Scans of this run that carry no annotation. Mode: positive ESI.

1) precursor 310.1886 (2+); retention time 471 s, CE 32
m/z 310.1902 (1000); 287.1861 (696); 278.1808 (407); 255.1785 (290); 287.6876 (245); 110.0715 (198); 301.1823 (182); 278.6785 (172); 264.1839 (139); 147.0764 (82); 255.6778 (80); 136.0763 (71); 301.6852 (67); 246.1747 (66)

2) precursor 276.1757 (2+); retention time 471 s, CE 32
m/z 214.6499 (1000); 266.6713 (742); 237.6519 (690); 84.0811 (621); 223.6570 (377); 437.3035 (307); 246.6573 (302); 87.0552 (292); 218.1369 (275); 215.1509 (263); 267.1731 (218); 243.6692 (176); 205.6435 (159); 391.2996 (158)

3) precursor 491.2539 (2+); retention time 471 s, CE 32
m/z 447.3049 (1000); 110.0716 (432); 227.1390 (250); 469.2587 (201); 446.3029 (185); 319.2194 (116); 86.0965 (99); 112.1124 (93); 469.7619 (89); 138.1030 (83); 129.1026 (78); 318.2168 (77); 84.0808 (71); 266.1624 (61)

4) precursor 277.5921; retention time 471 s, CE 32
m/z 184.0861 (1000); 235.1693 (989); 84.0444 (984); 256.0988 (963); 189.0786 (886); 148.0589 (827); 208.8830 (821); 211.1017 (808); 157.0637 (732); 198.0868 (704); 218.8683 (678); 220.1062 (631); 259.0914 (598); 241.0801 (592)

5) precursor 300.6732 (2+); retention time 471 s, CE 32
m/z 84.0445 (1000); 101.0712 (505); 408.2656 (408); 110.0717 (257); 291.6639 (231); 426.2773 (228); 291.1535 (211); 268.6669 (162); 211.1331 (158); 436.2627 (158); 141.0927 (144); 300.6711 (131); 130.0497 (116); 454.2740 (113)

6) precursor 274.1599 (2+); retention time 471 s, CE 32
m/z 85.0287 (1000); 461.3004 (555); 60.0447 (521); 265.6639 (316); 215.1281 (278); 264.1599 (264); 443.2865 (218); 265.1540 (198); 121.0285 (165); 419.2272 (163); 83.0853 (134); 259.9036 (124); 84.0802 (123); 156.0773 (123)

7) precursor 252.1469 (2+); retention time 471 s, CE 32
m/z 131.0856 (1000); 172.0914 (825); 163.0753 (652); 149.0887 (611); 186.0892 (572); 213.1008 (530); 84.9590 (490); 156.0749 (440); 229.1452 (399); 243.1399 (366); 287.8497 (360); 110.0714 (324); 461.2743 (301)

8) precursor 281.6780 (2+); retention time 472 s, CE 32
m/z 299.0620 (1000); 272.6730 (318); 300.0629 (275); 74.0602 (249); 461.2994 (235); 281.6772 (175); 84.0807 (92); 273.1755 (88); 249.6694 (83); 265.0215 (80); 253.8839 (76); 84.0444 (75); 263.6673 (74); 56.0499 (63)

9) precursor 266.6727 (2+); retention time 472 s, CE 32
m/z 257.6670 (1000); 84.0808 (549); 234.6649 (396); 258.1682 (297); 235.1607 (234); 199.1105 (229); 266.6725 (208); 81.0700 (156); 215.6385 (153); 193.0851 (134); 69.0700 (122); 253.0556 (121); 248.6614 (120); 237.9095 (113)

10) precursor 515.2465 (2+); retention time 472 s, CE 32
m/z 72.0808 (1000); 746.3668 (650); 532.2725 (620); 647.3007 (518); 256.1277 (454); 284.1226 (187); 212.1398 (186); 239.1022 (158); 747.3676 (141); 240.1342 (139); 187.1086 (129); 533.2665 (125); 88.0394 (121); 157.0608 (118)

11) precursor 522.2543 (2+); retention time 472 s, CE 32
m/z 760.3851 (1000); 661.3159 (854); 256.1282 (534); 532.2725 (510); 212.1402 (384); 284.1214 (299); 240.1340 (253); 201.1243 (214); 761.3777 (208); 662.3137 (206); 239.1036 (189); 433.2032 (158); 157.0614 (157); 152.0724 (144)

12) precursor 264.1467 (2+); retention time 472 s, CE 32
m/z 255.1415 (1000); 110.0713 (446); 264.1486 (443); 232.1390 (345); 156.0775 (277); 255.6454 (262); 246.1400 (254); 81.0702 (248); 213.1080 (162); 241.1424 (116); 109.0645 (114); 164.0772 (90); 170.0755 (90); 223.1350 (88)

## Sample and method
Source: Homo sapiens
MS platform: Thermo Q Exactive HF-X Orbitrap
Sample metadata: birth outcome: Not-live birth; clinical group: low semen quality; material: seminal plasma; chromatography: Reversed phase; Acquity UPLC HSS T3 C18 (100 x 2.1mm, 1.8um); seminal quality: LSQ
Data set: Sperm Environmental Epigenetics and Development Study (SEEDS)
